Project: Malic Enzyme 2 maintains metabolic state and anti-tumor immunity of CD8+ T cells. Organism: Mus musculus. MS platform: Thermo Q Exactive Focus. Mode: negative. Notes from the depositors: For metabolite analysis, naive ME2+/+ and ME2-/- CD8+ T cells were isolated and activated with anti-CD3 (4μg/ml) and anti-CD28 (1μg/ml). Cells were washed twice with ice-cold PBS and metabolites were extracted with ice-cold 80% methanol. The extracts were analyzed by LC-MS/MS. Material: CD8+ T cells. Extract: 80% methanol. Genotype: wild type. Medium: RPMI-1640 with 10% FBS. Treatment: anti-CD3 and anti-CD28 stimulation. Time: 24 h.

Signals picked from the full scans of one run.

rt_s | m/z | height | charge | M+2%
737 | 114.056 | 5.2e6 | 1 | -
740 | 89.025 | 6.9e6 | - | -
740 | 106.041 | 4.0e6 | - | -
741 | 114.056 | 5.2e6 | - | -
744 | 89.025 | 6.5e6 | - | -
745 | 117.020 | 2.4e6 | - | -
746 | 94.981 | 2.9e6 | - | -
747 | 141.017 | 1.3e7 | - | -
748 | 114.936 | 2.6e6 | - | -
754 | 141.017 | 1.2e7 | - | -
755 | 94.981 | 3.5e6 | - | -
762 | 94.981 | 3.7e6 | - | -
768 | 106.041 | 2.4e6 | - | -
775 | 114.937 | 2.5e6 | - | -
783 | 217.004 | 9.6e6 | - | -
785 | 141.017 | 1.2e7 | - | -
788 | 94.981 | 3.6e6 | - | -
788 | 114.937 | 2.6e6 | - | -
792 | 146.046 | 7.0e6 | - | -
793 | 89.025 | 3.5e6 | - | -
799 | 117.020 | 7.5e6 | 1 | 25
800 | 132.030 | 3.3e6 | - | -
803 | 117.020 | 6.4e6 | 1 | -
806 | 114.937 | 2.9e6 | 1 | -
806 | 328.059 | 2.6e6 | 1 | -
808 | 141.017 | 1.1e7 | - | -
810 | 217.004 | 1.5e7 | - | -
810 | 306.077 | 1.5e7 | 1 | 5
810 | 132.031 | 4.0e6 | - | -
810 | 88.041 | 3.5e6 | 1 | -
811 | 146.046 | 8.3e6 | - | -
811 | 130.051 | 4.3e6 | 1 | -
813 | 106.041 | 3.0e6 | - | -
820 | 117.020 | 3.7e6 | 1 | -
823 | 217.004 | 1.9e7 | - | -
823 | 174.993 | 2.9e6 | - | -
825 | 74.025 | 6.2e6 | - | -
827 | 217.004 | 1.9e7 | - | -
829 | 74.025 | 1.2e7 | 1 | 1
831 | 74.025 | 1.1e7 | 1 | 1
833 | 146.046 | 6.8e6 | - | -
836 | 304.061 | 2.9e6 | 1 | 7
836 | 114.936 | 2.7e6 | - | -
836 | 337.064 | 2.5e6 | 1 | -
837 | 146.046 | 1.1e8 | 1 | 1
837 | 145.062 | 1.7e7 | 1 | 1
837 | 128.036 | 1.1e7 | 1 | -
837 | 102.056 | 7.6e6 | 1 | -
837 | 315.082 | 5.9e6 | 1 | -
837 | 147.049 | 5.9e6 | 1 | -
837 | 168.028 | 5.5e6 | 1 | -
837 | 244.014 | 3.5e6 | 1 | -
838 | 306.077 | 8.3e7 | 1 | 4
838 | 133.015 | 3.0e7 | 1 | 1
838 | 328.059 | 7.2e6 | 1 | 9
838 | 272.089 | 2.7e6 | 1 | -
840 | 133.015 | 3.4e7 | 1 | 1
840 | 115.004 | 4.6e6 | 1 | -
841 | 344.033 | 6.2e6 | 1 | 8
841 | 114.936 | 2.9e6 | - | -
842 | 131.046 | 5.6e6 | 1 | -
844 | 132.031 | 2.9e7 | 1 | 1
844 | 133.015 | 2.4e7 | - | -
844 | 145.062 | 4.4e6 | - | -
844 | 104.036 | 4.0e6 | 1 | -
845 | 88.041 | 3.4e6 | - | -
847 | 267.964 | 6.2e6 | 1 | 15
848 | 156.991 | 3.7e7 | - | -
848 | 217.004 | 2.1e7 | - | -
848 | 242.080 | 8.1e6 | 1 | 1
848 | 316.117 | 6.3e6 | 1 | -
848 | 89.025 | 6.3e6 | - | -
848 | 94.981 | 2.8e6 | - | -
851 | 214.049 | 9.7e6 | 1 | -
852 | 321.088 | 6.5e6 | 1 | 6
852 | 359.044 | 3.3e6 | 1 | 8
853 | 156.991 | 5.3e7 | 1 | 1
853 | 142.975 | 4.8e6 | - | -
853 | 606.076 | 4.5e6 | 1 | -
855 | 96.960 | 3.3e6 | - | -
858 | 330.871 | 3.7e6 | - | -
858 | 232.893 | 2.8e6 | - | -
859 | 156.991 | 6.1e7 | 1 | 8
859 | 142.975 | 5.2e6 | 1 | -
859 | 352.946 | 2.7e6 | 1 | 22
859 | 254.968 | 2.5e6 | 1 | 16
860 | 294.904 | 3.2e6 | 1 | 22
860 | 392.881 | 2.5e6 | - | -
863 | 565.049 | 4.6e6 | 1 | 5
863 | 354.062 | 3.5e6 | 1 | -
865 | 174.993 | 3.7e6 | 1 | -
865 | 133.014 | 3.2e6 | 1 | -
866 | 141.017 | 1.3e7 | - | -
866 | 540.055 | 4.5e6 | 1 | 4
866 | 662.103 | 3.4e6 | 1 | -
867 | 179.057 | 9.1e6 | 1 | 1
867 | 338.067 | 7.2e6 | 1 | 4
867 | 94.981 | 3.8e6 | - | -
867 | 239.078 | 2.7e6 | 1 | -
870 | 78.959 | 1.8e7 | - | -
870 | 445.054 | 5.4e6 | - | -
870 | 337.083 | 3.4e6 | 1 | -
871 | 96.970 | 1.5e8 | - | -
873 | 352.862 | 2.6e6 | - | -
874 | 141.017 | 1.8e8 | - | -
874 | 176.936 | 2.9e7 | - | -
874 | 98.974 | 3.7e6 | - | -
874 | 174.947 | 3.3e6 | - | -
875 | 96.970 | 4.0e8 | - | -
875 | 78.959 | 1.3e8 | - | -
875 | 216.929 | 6.8e7 | - | -
875 | 198.918 | 4.6e7 | - | -
875 | 336.888 | 3.8e7 | - | -
875 | 194.947 | 3.1e7 | - | -
875 | 456.847 | 2.3e7 | - | -
875 | 314.906 | 2.2e7 | - | -
875 | 576.806 | 1.2e7 | - | -
875 | 318.877 | 1.1e7 | - | -
875 | 434.865 | 9.5e6 | - | -
875 | 340.859 | 8.6e6 | - | -
875 | 554.824 | 5.1e6 | - | -
875 | 696.765 | 3.9e6 | - | -
875 | 284.916 | 3.8e6 | - | -
875 | 412.883 | 3.3e6 | - | -
875 | 718.747 | 2.8e6 | - | -
875 | 527.818 | 2.5e6 | - | -
876 | 238.911 | 2.9e7 | - | -
876 | 298.932 | 2.5e7 | 1 | 2
876 | 358.870 | 2.2e7 | - | -
876 | 478.829 | 1.9e7 | - | -
876 | 380.852 | 1.7e7 | - | -
876 | 500.811 | 1.6e7 | - | -
876 | 280.922 | 9.7e6 | - | -
876 | 598.788 | 9.0e6 | - | -
876 | 440.873 | 8.5e6 | - | -
876 | 620.770 | 8.5e6 | - | -
876 | 164.957 | 7.6e6 | - | -
876 | 642.752 | 6.4e6 | - | -
876 | 451.823 | 4.0e6 | - | -
876 | 362.841 | 3.8e6 | - | -
876 | 664.734 | 3.8e6 | - | -
876 | 246.961 | 3.1e6 | - | -
876 | 418.891 | 3.0e6 | - | -
876 | 489.820 | 3.0e6 | - | -
876 | 549.800 | 2.9e6 | - | -
876 | 740.729 | 2.8e6 | - | -
876 | 762.711 | 2.7e6 | - | -
877 | 178.973 | 1.1e8 | 1 | 1
877 | 342.896 | 3.6e7 | 1 | 3
877 | 260.893 | 3.2e7 | - | -
877 | 320.914 | 1.5e7 | - | -
877 | 484.837 | 1.5e7 | - | -
877 | 462.855 | 1.5e7 | - | -
877 | 522.793 | 1.1e7 | - | -
877 | 302.903 | 8.5e6 | - | -
877 | 544.775 | 6.8e6 | - | -
877 | 220.900 | 5.3e6 | - | -
877 | 380.935 | 5.1e6 | - | -
877 | 426.023 | 4.4e6 | - | -
877 | 511.802 | 3.6e6 | - | -
877 | 402.834 | 3.6e6 | - | -
877 | 462.814 | 3.1e6 | - | -
877 | 626.778 | 3.0e6 | - | -
877 | 410.884 | 2.8e6 | - | -
877 | 473.846 | 2.6e6 | - | -
877 | 582.814 | 2.5e6 | - | -
878 | 260.976 | 3.4e7 | 1 | -
878 | 424.899 | 2.7e7 | 1 | 2
878 | 566.841 | 8.7e6 | - | -
878 | 402.917 | 5.8e6 | - | -
878 | 648.844 | 4.9e6 | - | -
878 | 328.880 | 3.6e6 | - | -
878 | 484.921 | 2.9e6 | - | -
878 | 708.782 | 2.8e6 | - | -
878 | 790.785 | 2.4e6 | - | -
880 | 141.017 | 5.5e8 | - | -
880 | 282.958 | 1.1e8 | 1 | 2
880 | 200.955 | 2.1e7 | - | -
880 | 506.903 | 2.0e7 | 1 | 4
880 | 588.906 | 1.2e7 | 1 | -
880 | 350.946 | 7.3e6 | - | -
880 | 432.949 | 5.0e6 | - | -
880 | 610.888 | 4.1e6 | - | -
880 | 528.885 | 3.1e6 | - | -
880 | 730.847 | 3.0e6 | - | -
880 | 611.146 | 2.6e6 | - | -
880 | 633.128 | 2.4e6 | - | -
881 | 364.962 | 6.7e7 | 1 | 2
881 | 446.965 | 3.6e7 | 1 | -
881 | 268.943 | 1.2e7 | - | -
881 | 386.944 | 7.2e6 | - | -
881 | 670.909 | 6.7e6 | 1 | -
881 | 692.891 | 4.2e6 | - | -
881 | 774.894 | 4.1e6 | - | -
881 | 514.952 | 2.9e6 | - | -
881 | 304.940 | 2.4e6 | - | -
882 | 127.001 | 3.3e7 | - | -
882 | 468.947 | 1.0e7 | 1 | -
882 | 119.017 | 5.8e6 | - | -
882 | 752.912 | 3.0e6 | - | -
